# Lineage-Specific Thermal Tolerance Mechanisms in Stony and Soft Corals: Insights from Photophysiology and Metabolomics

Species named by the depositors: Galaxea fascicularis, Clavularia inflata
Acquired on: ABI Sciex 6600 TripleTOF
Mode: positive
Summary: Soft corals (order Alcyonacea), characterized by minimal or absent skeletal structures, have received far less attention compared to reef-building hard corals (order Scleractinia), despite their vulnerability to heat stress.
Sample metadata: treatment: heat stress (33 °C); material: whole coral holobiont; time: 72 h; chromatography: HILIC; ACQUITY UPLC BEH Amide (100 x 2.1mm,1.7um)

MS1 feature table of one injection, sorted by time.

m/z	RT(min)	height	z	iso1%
116.107	3.58	6.8e6	-	-
428.301	3.58	1.7e6	-	-
456.259	3.58	1.6e6	-	-
437.803	3.58	8.2e5	-	-
701.372	3.58	8.2e5	-	-
177.066	3.59	3.5e6	-	-
159.092	3.59	1.6e6	-	-
172.108	3.59	8.4e5	-	-
101.060	3.60	3.6e6	-	-
471.416	3.60	2.3e6	-	-
360.274	3.60	2.0e6	-	-
677.372	3.60	1.1e6	-	-
382.343	3.61	2.3e6	1	24
469.400	3.61	1.4e6	-	-
353.269	3.61	1.3e6	-	-
600.411	3.61	1.0e6	-	-
128.082	3.61	9.6e5	-	-
170.048	3.61	8.7e5	-	-
358.259	3.61	7.9e5	-	-
695.325	3.62	7.3e6	1	33
457.400	3.62	7.0e6	1	32
198.080	3.62	6.8e6	-	-
349.237	3.62	5.7e6	1	20
175.071	3.62	5.2e6	-	-
692.385	3.62	4.6e6	1	47
259.206	3.62	3.2e6	-	-
690.370	3.62	2.7e6	1	32
257.190	3.62	1.9e6	-	-
241.195	3.62	1.7e6	-	-
711.297	3.62	7.9e5	-	-
566.382	3.63	1.0e7	1	29
594.364	3.63	4.0e6	1	35
111.055	3.63	2.4e6	-	-
231.048	3.63	2.2e6	-	-
467.385	3.63	2.0e6	-	-
713.314	3.63	1.7e6	-	-
214.053	3.63	1.4e6	-	-
425.374	3.64	8.2e6	1	26
258.145	3.64	7.6e6	1	9
525.375	3.64	4.3e6	1	36
199.071	3.64	2.3e6	1	24
407.363	3.64	1.8e6	-	-
177.114	3.64	1.1e6	-	-
135.015	3.64	9.7e5	-	-
184.062	3.64	8.9e5	-	-
552.367	3.65	2.5e6	-	-
441.369	3.66	3.7e6	1	36
118.086	3.66	1.3e6	-	-
176.128	3.67	1.1e7	1	8
225.123	3.67	1.9e6	-	-
411.358	3.67	1.4e6	-	-
511.360	3.67	1.1e6	-	-
180.102	3.67	9.2e5	-	-
183.076	3.67	8.8e5	-	-
464.358	3.69	1.1e7	1	27
209.084	3.69	3.9e6	-	-
538.351	3.69	3.5e6	1	25
218.118	3.69	1.1e6	-	-
275.061	3.70	3.0e6	1	21
85.029	3.70	2.2e6	-	-
166.055	3.70	1.6e6	-	-
158.129	3.70	1.3e6	-	-
196.108	3.70	1.0e6	-	-
291.039	3.70	8.4e5	-	-
297.043	3.70	8.2e5	-	-
397.343	3.71	5.9e6	1	23
160.037	3.71	3.9e6	-	-
497.344	3.71	3.6e6	1	45
94.065	3.71	2.2e6	-	-
437.335	3.71	2.2e6	-	-
379.332	3.71	1.3e6	-	-
398.327	3.71	1.1e6	-	-
116.047	3.71	1.1e6	-	-
320.256	3.71	9.4e5	-	-
190.123	3.72	2.0e6	-	-
207.149	3.72	1.5e6	-	-
209.092	3.72	1.2e6	-	-
291.070	3.72	1.0e6	-	-
172.097	3.73	1.2e7	1	9
96.045	3.73	1.2e6	-	-
413.338	3.73	1.1e6	-	-
337.095	3.74	5.9e6	1	16
158.093	3.74	1.8e6	-	-
401.337	3.75	1.2e7	1	22
190.108	3.75	3.6e6	-	-
137.046	3.75	3.1e6	-	-
383.327	3.75	8.0e5	-	-
98.976	3.76	8.9e6	-	-
121.065	3.76	7.4e6	-	-
122.071	3.76	5.0e6	-	-
247.167	3.76	2.0e6	-	-
451.175	3.76	1.7e6	-	-
138.091	3.76	8.7e5	-	-
146.093	3.76	8.0e5	-	-
402.285	3.77	2.1e6	-	-
126.078	3.79	5.8e6	1	5
162.059	3.79	2.7e6	1	20
152.057	3.80	5.8e6	1	5
162.113	3.80	4.8e6	-	-
304.132	3.80	1.6e6	-	-
174.039	3.80	1.3e6	-	-
100.112	3.81	4.3e6	1	8
250.166	3.81	1.5e6	-	-
132.066	3.81	1.1e6	-	-
182.115	3.81	9.9e5	-	-
859.414	3.81	8.8e5	-	-
406.717	3.83	1.8e6	2	45
407.716	3.83	1.4e6	-	-
168.077	3.83	1.3e6	-	-
400.269	3.83	1.2e6	-	-
389.756	3.84	9.3e5	-	-
103.039	3.85	3.8e6	-	-
113.060	3.85	3.6e6	-	-
265.155	3.85	3.5e6	-	-
99.044	3.85	1.9e6	-	-
71.013	3.85	1.8e6	-	-
184.064	3.86	9.2e6	1	6
366.194	3.86	4.7e6	-	-
188.128	3.86	3.1e6	-	-
272.080	3.86	3.1e6	-	-
127.062	3.86	1.2e6	-	-
256.103	3.87	3.7e6	1	16
175.110	3.87	3.7e6	-	-
212.068	3.87	3.5e6	-	-
252.232	3.87	3.3e6	-	-
297.129	3.87	1.4e6	-	-
98.097	3.87	1.1e6	-	-
274.114	3.87	1.1e6	-	-
102.055	3.87	9.2e5	-	-
313.107	3.87	8.5e5	-	-
154.053	3.89	3.2e6	-	-
337.321	3.89	2.8e6	1	23
232.165	3.89	1.1e6	-	-
206.102	3.90	3.4e6	-	-
518.170	3.90	8.4e5	-	-
100.112	3.91	5.0e6	-	-
295.122	3.91	2.1e6	-	-
722.461	3.91	1.3e6	-	-
164.082	3.91	9.7e5	-	-
259.093	3.91	9.2e5	-	-
214.109	3.91	9.1e5	-	-
444.259	3.92	1.2e6	-	-
226.144	3.93	5.2e6	1	11
172.097	3.93	1.3e6	-	-
227.066	3.93	8.8e5	-	-
512.335	3.94	1.8e6	1	27
743.404	3.94	1.3e6	1	48
140.082	3.94	1.0e6	-	-
176.074	3.94	9.6e5	-	-
158.118	3.95	1.1e7	1	8
83.061	3.95	7.5e6	1	5
124.087	3.95	4.2e6	-	-
98.071	3.96	6.3e6	-	-
126.078	3.96	5.9e6	-	-
290.171	3.96	8.1e5	-	-
197.214	3.97	1.2e6	-	-
162.055	3.98	8.7e5	-	-
256.133	4.00	7.9e6	-	-
190.051	4.00	4.0e6	-	-
298.081	4.00	2.7e6	1	20
242.117	4.00	1.7e6	-	-
206.025	4.00	1.6e6	-	-
257.128	4.00	9.5e5	-	-
321.097	4.01	2.3e6	1	26
280.070	4.01	1.8e6	-	-
296.048	4.01	1.8e6	-	-
355.153	4.01	1.6e6	-	-
131.129	4.01	1.5e6	-	-
436.215	4.01	1.4e6	-	-
337.074	4.01	1.4e6	-	-
328.212	4.01	1.3e6	-	-
377.135	4.01	1.1e6	-	-
217.129	4.02	4.0e6	-	-
150.077	4.02	3.2e6	-	-
180.063	4.02	3.1e6	-	-
368.364	4.04	2.6e6	1	29
380.364	4.04	2.1e6	-	-
274.140	4.04	8.8e5	-	-
98.975	4.05	1.0e7	-	-
176.092	4.05	4.3e6	-	-
216.098	4.06	3.4e6	1	12
100.076	4.06	2.5e6	-	-
480.332	4.06	1.4e6	-	-
170.140	4.06	1.2e6	-	-
192.102	4.06	1.2e6	-	-
279.134	4.07	1.9e6	-	-
317.171	4.07	1.1e6	-	-
237.079	4.08	1.2e6	-	-
124.087	4.09	3.9e6	-	-
249.090	4.09	1.5e6	-	-
112.076	4.09	1.4e6	-	-
112.051	4.11	4.3e6	-	-
244.093	4.11	9.3e5	-	-
190.119	4.13	3.3e6	-	-
114.091	4.13	1.4e6	-	-
227.139	4.13	1.2e6	-	-
181.097	4.14	5.8e6	-	-
489.179	4.14	2.1e6	1	26
138.066	4.14	1.4e6	-	-
82.998	4.14	9.7e5	-	-
88.087	4.14	9.0e5	-	-
237.123	4.16	9.6e5	-	-
315.195	4.17	7.3e6	1	23
562.374	4.17	5.3e6	1	29
299.201	4.17	3.8e6	1	23
800.604	4.17	2.5e6	1	55
251.179	4.17	2.2e6	-	-
279.174	4.17	1.8e6	-	-
274.274	4.17	1.5e6	-	-
269.190	4.17	1.1e6	-	-
271.169	4.17	1.0e6	-	-
397.199	4.17	1.0e6	-	-
313.180	4.17	9.3e5	-	-
285.221	4.17	8.2e5	-	-
176.103	4.18	1.2e7	1	6
83.061	4.18	8.1e6	-	-
98.097	4.18	4.5e6	-	-
196.094	4.18	2.0e6	-	-
433.270	4.18	1.7e6	-	-
185.082	4.19	1.0e6	-	-
215.103	4.22	3.7e6	1	10
259.202	4.22	3.5e6	-	-
244.154	4.22	1.1e6	-	-
176.128	4.23	1.9e6	-	-
181.061	4.23	1.0e6	-	-
226.144	4.24	1.7e6	-	-
234.149	4.25	6.8e6	1	15
283.000	4.25	1.2e6	-	-
104.107	4.26	1.1e7	1	5
282.014	4.26	1.1e7	1	20
284.047	4.26	7.6e6	1	29
126.078	4.26	6.5e6	-	-
307.063	4.26	6.0e6	-	-
126.022	4.26	5.2e6	-	-
266.036	4.26	4.5e6	1	27
256.965	4.26	2.4e6	-	-
382.999	4.26	1.8e6	1	26
240.987	4.26	1.6e6	-	-
75.055	4.26	1.1e6	-	-
224.025	4.26	1.1e6	-	-
382.015	4.26	8.9e5	-	-
139.098	4.26	8.5e5	-	-
97.991	4.27	2.7e6	-	-
308.064	4.27	2.4e6	-	-
166.055	4.27	2.2e6	-	-
424.025	4.27	1.6e6	-	-
440.003	4.27	1.3e6	-	-
156.102	4.27	1.2e6	-	-
203.103	4.27	1.1e6	-	-
165.088	4.27	8.8e5	-	-
213.114	4.27	8.6e5	-	-
85.029	4.28	8.3e6	1	5
98.096	4.28	3.8e6	-	-
173.081	4.29	4.4e6	-	-
171.087	4.29	1.1e6	-	-
261.046	4.29	1.1e6	-	-
182.079	4.30	7.4e6	-	-
85.029	4.30	5.9e6	1	7
198.053	4.30	2.7e6	-	-
82.065	4.30	2.6e6	-	-
233.152	4.30	1.6e6	-	-
230.114	4.30	1.4e6	-	-
258.065	4.30	8.9e5	-	-
176.082	4.30	8.0e5	-	-
99.092	4.30	8.0e5	-	-
319.186	4.32	4.0e6	-	-
254.161	4.32	3.0e6	-	-
161.094	4.32	2.8e6	-	-
200.093	4.32	1.3e6	-	-
114.103	4.32	9.9e5	-	-
218.150	4.32	8.9e5	-	-
173.128	4.32	8.4e5	-	-
242.087	4.32	8.4e5	-	-
83.060	4.33	6.7e6	-	-
99.055	4.33	5.6e6	-	-
110.071	4.33	4.1e6	-	-
396.358	4.33	3.3e6	1	27
204.079	4.33	2.0e6	-	-
83.073	4.33	1.2e6	-	-
192.123	4.33	9.9e5	-	-
214.144	4.33	9.4e5	-	-
187.155	4.34	1.2e7	-	-
74.097	4.34	8.3e6	-	-
118.086	4.34	5.1e6	-	-
759.398	4.34	2.7e6	1	38
120.102	4.34	9.8e5	-	-
170.129	4.34	8.2e5	-	-
266.160	4.35	1.0e6	-	-
398.374	4.35	9.4e5	-	-
168.069	4.36	6.0e6	-	-
112.112	4.38	2.3e6	-	-
102.055	4.38	2.1e6	-	-
140.107	4.38	1.6e6	-	-
297.112	4.38	1.1e6	-	-
95.049	4.38	1.0e6	-	-
240.108	4.39	7.1e6	1	16
159.115	4.39	6.4e6	-	-
256.086	4.39	4.7e6	-	-
196.073	4.39	4.0e6	1	11
337.210	4.39	1.9e6	-	-
281.134	4.39	1.8e6	-	-
166.086	4.39	1.5e6	-	-
258.119	4.39	1.3e6	-	-
348.039	4.39	1.0e6	-	-
364.016	4.39	9.0e5	-	-
74.071	4.39	8.0e5	-	-
287.208	4.40	1.3e7	1	20
94.065	4.40	4.5e6	-	-
216.171	4.40	1.4e6	-	-
72.044	4.40	9.0e5	-	-
201.026	4.40	8.2e5	-	-
398.097	4.40	8.0e5	-	-
206.077	4.41	2.4e6	-	-
198.124	4.41	8.1e5	-	-
112.087	4.43	6.2e6	-	-
94.065	4.43	4.3e6	-	-
70.065	4.43	3.1e6	-	-
242.000	4.43	9.6e5	-	-
137.063	4.44	2.2e6	-	-
120.081	4.44	1.2e6	-	-
79.021	4.44	1.1e6	-	-
99.055	4.45	5.0e6	-	-
162.113	4.45	4.1e6	-	-
562.374	4.45	1.7e6	-	-
158.082	4.45	1.2e6	-	-
247.004	4.45	8.8e5	-	-
165.060	4.45	8.4e5	-	-
83.061	4.46	6.8e6	-	-
97.076	4.46	3.3e6	-	-
104.107	4.47	8.0e6	1	5
195.124	4.47	2.0e6	-	-
87.055	4.47	1.7e6	-	-
478.174	4.47	1.3e6	-	-
104.053	4.47	1.2e6	-	-
139.018	4.47	1.1e6	-	-
115.087	4.48	2.4e6	-	-
298.978	4.48	1.5e6	-	-
230.150	4.48	1.3e6	-	-
141.066	4.49	1.0e7	-	-
144.093	4.50	7.8e6	-	-
275.196	4.51	1.2e7	1	14
273.192	4.51	4.6e6	-	-
84.081	4.51	4.6e6	-	-
267.119	4.51	3.2e6	1	24
301.212	4.51	3.1e6	-	-
202.155	4.51	2.2e6	-	-
325.152	4.51	1.3e6	-	-
274.223	4.51	1.0e6	-	-
154.084	4.51	9.4e5	-	-
283.163	4.52	1.2e7	-	-
182.058	4.52	1.1e7	-	-
242.070	4.52	1.1e7	1	11
145.099	4.52	6.2e6	-	-
244.103	4.52	3.0e6	-	-
384.082	4.52	2.4e6	1	27
283.096	4.52	2.1e6	-	-
368.104	4.52	2.0e6	-	-
102.055	4.52	1.6e6	-	-
369.187	4.52	1.2e6	-	-
400.059	4.52	1.0e6	-	-
184.056	4.52	1.0e6	-	-
323.194	4.52	1.0e6	-	-
369.106	4.52	8.9e5	-	-
386.114	4.52	8.2e5	-	-
260.080	4.52	8.0e5	-	-
140.068	4.53	5.3e6	-	-
200.077	4.53	5.2e6	1	17
77.042	4.53	3.7e6	-	-
216.054	4.53	3.3e6	-	-
235.165	4.53	2.6e6	-	-
156.042	4.53	1.5e6	-	-
241.103	4.53	1.3e6	-	-
358.066	4.53	1.2e6	-	-
272.208	4.53	8.1e5	-	-
160.045	4.55	5.2e6	1	17
123.040	4.55	2.1e6	-	-
239.019	4.55	1.4e6	-	-
225.039	4.55	1.1e6	-	-
185.021	4.55	1.1e6	-	-
183.061	4.56	1.3e7	-	-
300.024	4.56	4.1e6	1	22
197.992	4.56	3.1e6	-	-
262.038	4.56	2.7e6	1	13
308.064	4.56	2.3e6	-	-
309.059	4.56	2.1e6	-	-
274.975	4.56	1.9e6	-	-
185.059	4.56	1.7e6	-	-
168.052	4.56	1.3e6	-	-
101.008	4.56	1.3e6	-	-
255.980	4.56	1.2e6	-	-
307.012	4.56	1.2e6	-	-
224.042	4.56	9.2e5	-	-
225.010	4.56	8.0e5	-	-
130.086	4.57	1.2e7	1	5
284.046	4.57	8.4e6	1	33
146.081	4.57	5.4e6	-	-
256.965	4.57	3.8e6	-	-
240.987	4.57	2.4e6	1	18
258.014	4.57	2.2e6	-	-
283.000	4.57	1.6e6	-	-
